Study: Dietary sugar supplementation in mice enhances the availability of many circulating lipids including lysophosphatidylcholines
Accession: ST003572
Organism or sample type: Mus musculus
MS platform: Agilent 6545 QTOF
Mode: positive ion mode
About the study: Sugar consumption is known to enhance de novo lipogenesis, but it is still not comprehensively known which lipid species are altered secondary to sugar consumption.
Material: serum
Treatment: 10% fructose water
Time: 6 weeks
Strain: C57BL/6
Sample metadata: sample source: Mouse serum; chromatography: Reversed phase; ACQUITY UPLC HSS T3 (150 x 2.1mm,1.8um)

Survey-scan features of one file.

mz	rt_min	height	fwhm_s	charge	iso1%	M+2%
371.1	13.08	4.5e2	5	-	-	-
729.2	13.08	1.2e3	5	-	-	-
707.2	13.08	5.3e2	4	1	64	-
704.2	13.09	1.6e3	6	-	-	-
723.1	13.09	4.9e2	5	-	-	-
445.1	13.09	4.7e2	3	-	-	-
724.1	13.09	4.0e2	3	-	-	-
709.2	13.09	3.6e2	3	-	-	-
706.2	13.10	3.9e2	4	-	-	-
848.5	13.12	3.8e2	36	-	-	-
214.9	13.12	3.7e2	4	-	-	-
796.6	13.13	3.9e2	18	-	-	-
484.4	13.13	3.5e2	13	-	-	-
678.7	13.18	8.6e2	2	-	-	-
376.3	13.20	1.1e3	10	-	-	-
226.2	13.21	1.3e3	5	-	-	-
382.4	13.21	1.1e3	6	1	27	-
212.2	13.21	9.4e2	6	-	-	-
170.2	13.21	8.8e2	7	-	-	-
619.6	13.22	1.9e3	9	1	51	20
254.2	13.22	1.1e3	6	-	-	-
198.2	13.22	1.0e3	7	-	-	-
268.3	13.22	1.0e3	7	-	-	-
296.3	13.22	6.6e2	6	-	-	-
303.3	13.23	1.0e3	6	-	-	-
156.1	13.23	9.3e2	7	-	-	-
184.2	13.23	1.1e3	6	-	-	-
240.2	13.24	9.6e2	7	-	-	-
792.8	13.25	4.5e2	18	-	-	-
464.4	13.26	9.8e2	4	-	-	-
469.4	13.27	8.3e2	6	-	-	-
647.4	13.27	5.9e2	4	-	-	-
572.4	13.27	4.5e2	209	-	-	-
447.4	13.27	3.6e2	5	-	-	-
534.5	13.27	3.7e2	3	-	-	-
682.8	13.28	4.8e2	77	-	-	-
663.4	13.29	4.1e2	4	-	-	-
442.3	13.30	1.1e3	24	-	-	-
625.4	13.30	1.0e3	6	1	47	-
726.5	13.30	9.8e2	5	-	-	-
716.4	13.30	3.6e2	15	-	-	-
669.4	13.32	5.8e2	7	1	52	-
507.4	13.32	1.1e3	23	-	-	-
318.3	13.36	2.1e3	6	1	31	-
594.8	13.37	6.5e2	38	-	-	-
814.8	13.37	4.4e2	12	-	-	-
286.9	13.37	4.5e2	26	-	-	-
848.5	13.39	4.5e2	83	-	-	-
716.4	13.39	4.1e2	14	-	-	-
456.8	13.40	4.4e2	21	-	-	-
462.8	13.41	1.2e3	87	-	-	-
704.5	13.41	3.5e2	11	-	-	-
352.9	13.42	4.3e2	25	-	-	-
752.6	13.43	5.0e2	24	-	-	-
521.4	13.45	3.7e2	26	-	-	-
457.3	13.47	5.5e2	22	-	-	-
660.8	13.48	5.2e2	50	-	-	-
224.9	13.50	4.3e2	19	-	-	-
425.4	13.52	6.0e2	6	-	-	-
420.4	13.52	3.8e2	4	-	-	-
214.9	13.52	3.7e2	6	-	-	-
484.4	13.54	3.7e2	22	-	-	-
520.4	13.57	9.5e2	24	-	-	-
660.5	13.62	3.9e2	15	-	-	-
547.5	13.63	4.7e2	5	-	-	-
304.3	13.64	2.0e3	8	1	28	-
751.6	13.66	7.1e2	7	1	64	-
1373.8	13.71	9.1e2	6	1	40	-
719.9	13.71	4.2e2	6	-	-	-
892.5	13.71	3.6e2	12	-	-	-
1394.8	13.71	1.3e3	6	1	74	27
528.4	13.71	4.7e2	178	-	-	-
1372.8	13.73	1.2e3	6	-	-	-
579.5	13.75	1.2e3	5	1	41	-
332.3	13.75	3.5e2	9	-	-	-
423.3	13.76	3.7e2	3	-	-	-
708.6	13.76	4.6e2	21	-	-	-
326.3	13.80	5.5e2	7	-	-	-
599.4	13.81	5.2e2	5	-	-	-
286.9	13.81	4.4e2	18	-	-	-
374.9	13.83	3.5e2	4	-	-	-
445.4	13.85	6.2e2	6	-	-	-
616.5	13.86	5.7e2	54	-	-	-
339.3	13.86	3.9e2	4	-	-	-
352.4	13.86	1.0e3	7	1	38	-
682.8	13.86	4.9e2	45	-	-	-
264.9	13.95	1.2e3	121	-	-	-
482.5	13.95	5.2e2	22	-	-	-
352.9	13.96	3.7e2	10	-	-	-
660.6	13.98	3.7e2	39	-	-	-
304.3	14.02	1.3e3	5	1	29	-
339.3	14.02	4.0e2	9	-	-	-
304.3	14.06	1.2e3	3	-	-	-
366.4	14.09	5.1e2	5	-	-	-
286.9	14.11	3.8e2	8	-	-	-
675.5	14.14	4.4e2	5	-	-	-
484.4	14.14	4.1e2	15	-	-	-
825.5	14.17	5.6e2	6	-	-	-
344.3	14.18	1.7e3	6	1	29	-
842.6	14.19	6.6e2	7	1	73	-
